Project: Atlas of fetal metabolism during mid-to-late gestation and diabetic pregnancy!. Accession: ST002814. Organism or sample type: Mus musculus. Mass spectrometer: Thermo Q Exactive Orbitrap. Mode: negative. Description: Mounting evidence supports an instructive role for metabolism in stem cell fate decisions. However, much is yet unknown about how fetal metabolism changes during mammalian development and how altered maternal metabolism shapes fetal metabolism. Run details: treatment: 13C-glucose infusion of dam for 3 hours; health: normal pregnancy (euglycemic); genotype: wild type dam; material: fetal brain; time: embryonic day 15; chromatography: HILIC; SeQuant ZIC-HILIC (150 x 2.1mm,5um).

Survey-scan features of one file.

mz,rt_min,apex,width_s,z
749.0792,7.44,1.6e5,28,-
276.1306,7.44,1.1e5,13,-
793.1694,7.44,1.0e5,22,-
175.0584,7.44,8.3e4,34,-
83.0124,7.44,7.1e4,76,-
596.0844,7.44,5.9e4,25,-
236.0040,7.44,5.8e4,43,-
197.9744,7.44,5.0e4,30,-
341.0718,7.44,4.9e4,22,-
173.0442,7.44,4.7e4,79,-
70.0143,7.44,3.7e4,19,-
375.0365,7.49,2.1e5,34,-
299.0314,7.49,1.9e5,25,-
145.1080,7.49,1.5e5,16,-
145.0149,7.49,1.5e5,25,-
425.0533,7.49,1.3e5,25,-
253.0016,7.49,1.3e5,40,-
133.0508,7.49,1.2e5,98,-
238.0196,7.49,1.2e5,31,-
124.0456,7.49,9.7e4,27,-
556.1223,7.49,8.8e4,19,-
202.0713,7.49,8.4e4,25,-
126.0402,7.49,7.8e4,22,-
681.1370,7.49,7.2e4,13,-
357.0262,7.49,5.5e4,13,-
145.0366,7.49,4.9e4,16,-
299.9832,7.49,4.8e4,22,-
402.0603,7.49,3.0e4,31,-
146.0577,7.55,1.6e5,25,-
149.0739,7.55,1.4e5,22,-
278.0333,7.55,1.1e5,40,-
382.0619,7.55,1.0e5,28,-
912.1295,7.55,9.6e4,16,-
201.0201,7.55,9.2e4,31,-
550.0667,7.55,8.7e4,25,-
292.0580,7.55,7.9e4,22,-
125.0341,7.55,6.8e4,22,-
349.0651,7.55,6.7e4,15,-
123.9770,7.55,6.4e4,30,-
130.0132,7.55,5.8e4,19,-
73.5671,7.55,5.2e4,22,-
351.2330,7.55,5.2e4,15,-
180.0655,7.55,5.0e4,34,-
751.0757,7.55,4.9e4,27,-
121.0394,7.60,1.7e5,25,-
145.0797,7.60,1.6e5,28,-
175.0087,7.60,1.6e5,28,-
73.5679,7.60,1.2e5,19,-
522.0869,7.60,1.1e5,19,-
365.1346,7.60,1.1e5,22,-
113.0229,7.60,1.1e5,28,-
254.6972,7.60,1.1e5,15,-
838.1322,7.60,7.1e4,16,-
808.1702,7.60,7.1e4,12,-
874.0932,7.60,6.9e4,30,-
85.9991,7.60,4.0e4,19,-
95.0236,7.60,3.7e4,19,-
175.0060,7.65,1.6e5,25,-
175.0024,7.65,1.5e5,25,-
145.0544,7.65,1.4e5,19,-
766.1062,7.65,1.4e5,22,-
188.1027,7.65,1.3e5,19,-
321.1295,7.65,8.3e4,24,-
167.0423,7.65,8.0e4,15,-
145.0494,7.65,7.0e4,49,-
350.8821,7.65,6.5e4,22,-
276.1097,7.65,4.7e4,15,-
321.0454,7.65,4.5e4,24,-
394.0983,7.70,1.0e5,18,-
393.0474,7.70,9.4e4,27,-
341.0504,7.70,7.4e4,25,-
322.0206,7.70,6.2e4,19,-
196.0276,7.70,6.1e4,21,-
437.0191,7.70,4.9e4,19,-
111.0186,7.70,4.5e4,49,-
378.0717,7.75,1.5e5,28,-
264.1084,7.75,1.5e5,21,-
556.1041,7.75,1.4e5,15,-
444.1711,7.75,1.3e5,18,-
221.0761,7.75,1.3e5,21,-
306.0223,7.75,1.0e5,33,-
356.9753,7.75,3.6e4,12,-
391.0317,7.75,3.3e4,15,-
481.0994,7.81,1.6e5,12,-
78.9574,7.81,1.4e5,12,-
328.0578,7.81,1.4e5,21,-
197.0546,7.81,5.9e4,21,-
129.5394,7.81,5.8e4,27,-
161.0555,7.81,3.6e4,15,-
324.0838,7.85,1.9e5,15,1
272.0884,7.85,1.9e5,21,-
614.1569,7.85,1.9e5,15,1
263.0087,7.85,1.9e5,18,-
74.0232,7.85,1.9e5,21,-
353.0720,7.85,1.1e5,15,-
339.0627,7.85,1.1e5,18,-
339.0843,7.85,1.1e5,15,-
153.5314,7.85,7.8e4,18,-
76.5191,7.85,7.7e4,24,-
358.0902,7.85,7.3e4,15,-
328.1275,7.85,6.7e4,18,-
130.9996,7.85,6.6e4,24,-
380.0825,7.85,6.6e4,12,-
498.1024,7.85,6.1e4,12,-
144.0652,7.85,5.6e4,18,-
143.0448,7.85,4.7e4,24,-
193.0225,7.85,4.2e4,18,-
286.0597,7.90,2.2e5,24,1
306.0904,7.90,2.2e5,15,-
307.1140,7.90,2.0e5,21,-
306.1317,7.90,2.0e5,27,-
306.0156,7.90,1.6e5,24,-
320.0615,7.90,1.5e5,18,-
292.0797,7.90,1.1e5,21,-
288.0659,7.90,8.2e4,21,-
281.0446,7.90,7.8e4,12,-
191.0657,7.90,7.8e4,12,-
306.0995,7.90,7.8e4,18,-
796.2251,7.90,7.6e4,12,-
96.9558,7.90,7.1e4,21,-
271.0600,7.90,7.1e4,21,-
295.0933,7.90,6.2e4,15,-
321.0651,7.90,6.1e4,12,-
306.1463,7.90,5.9e4,18,-
313.1278,7.90,5.7e4,15,-
170.0449,7.90,5.4e4,12,-
704.1965,7.90,5.3e4,12,-
99.0437,7.90,5.3e4,18,-
135.5395,7.90,5.0e4,18,-
322.0680,7.90,4.3e4,12,-
292.0671,7.90,4.1e4,30,-
355.0779,7.90,3.9e4,12,-
314.1114,7.90,3.5e4,15,-
84.0441,7.90,3.4e4,24,-
293.1752,7.90,2.9e4,21,-
148.0982,7.95,1.1e5,27,-
306.2131,7.95,1.1e5,27,-
152.0008,7.95,8.5e4,18,-
155.0644,7.95,7.0e4,67,-
204.0505,7.95,6.9e4,21,-
797.2221,7.95,6.2e4,15,-
102.0271,7.95,4.6e4,15,-
140.0703,7.95,4.0e4,55,-
238.1078,7.95,3.8e4,90,-
102.0432,7.95,3.8e4,18,-
184.9323,7.95,3.3e4,65,-
102.0637,7.95,3.1e4,62,-
218.0297,7.95,2.6e4,21,-
143.0336,7.95,2.3e4,65,-
244.1609,8.00,2.2e5,21,-
148.0999,8.00,2.1e5,21,-
134.0350,8.00,2.0e5,9,-
147.0959,8.00,1.9e5,21,-
244.0161,8.00,1.8e5,9,-
243.9603,8.00,1.8e5,18,-
148.0468,8.00,1.7e5,30,-
146.0206,8.00,1.5e5,18,-
146.0683,8.00,1.5e5,18,-
174.0071,8.00,1.3e5,12,-
183.0303,8.00,1.1e5,27,-
247.0928,8.00,1.1e5,21,-
361.1008,8.00,9.9e4,15,-
105.0647,8.00,9.6e4,24,-
293.0987,8.00,9.1e4,15,-
182.8989,8.00,8.1e4,67,-
167.0338,8.00,6.3e4,15,-
182.1227,8.00,6.2e4,18,-
294.1017,8.00,6.1e4,15,-
170.0332,8.00,5.8e4,21,-
214.1317,8.00,5.8e4,15,-
454.1255,8.00,5.7e4,18,-
250.0926,8.00,5.7e4,21,-
637.1915,8.00,5.5e4,15,-
672.2068,8.00,5.4e4,18,-
182.0303,8.00,4.9e4,18,-
148.0266,8.00,4.9e4,12,-
148.0754,8.00,4.5e4,15,-
544.1660,8.00,4.5e4,15,-
287.1007,8.00,4.5e4,12,-
819.2596,8.00,4.4e4,15,-
317.0871,8.00,4.1e4,21,-
186.0247,8.00,3.6e4,15,-
337.1276,8.00,3.5e4,30,-
301.1144,8.00,3.3e4,18,-
96.9581,8.05,1.9e5,15,-
168.0268,8.05,1.8e5,27,-
146.0365,8.05,1.5e5,24,-
154.0260,8.05,1.4e5,18,-
146.0530,8.05,1.4e5,12,-
174.0540,8.05,1.4e5,18,-
659.2297,8.05,1.4e5,15,1
98.9724,8.05,1.3e5,21,-
146.0327,8.05,1.2e5,18,-
476.1638,8.05,1.2e5,18,1
661.2366,8.05,1.2e5,12,-
226.0478,8.05,9.0e4,24,-
695.2425,8.05,8.3e4,12,-
295.1048,8.05,8.0e4,15,-
478.1706,8.05,7.9e4,15,-
146.0311,8.05,7.6e4,15,-
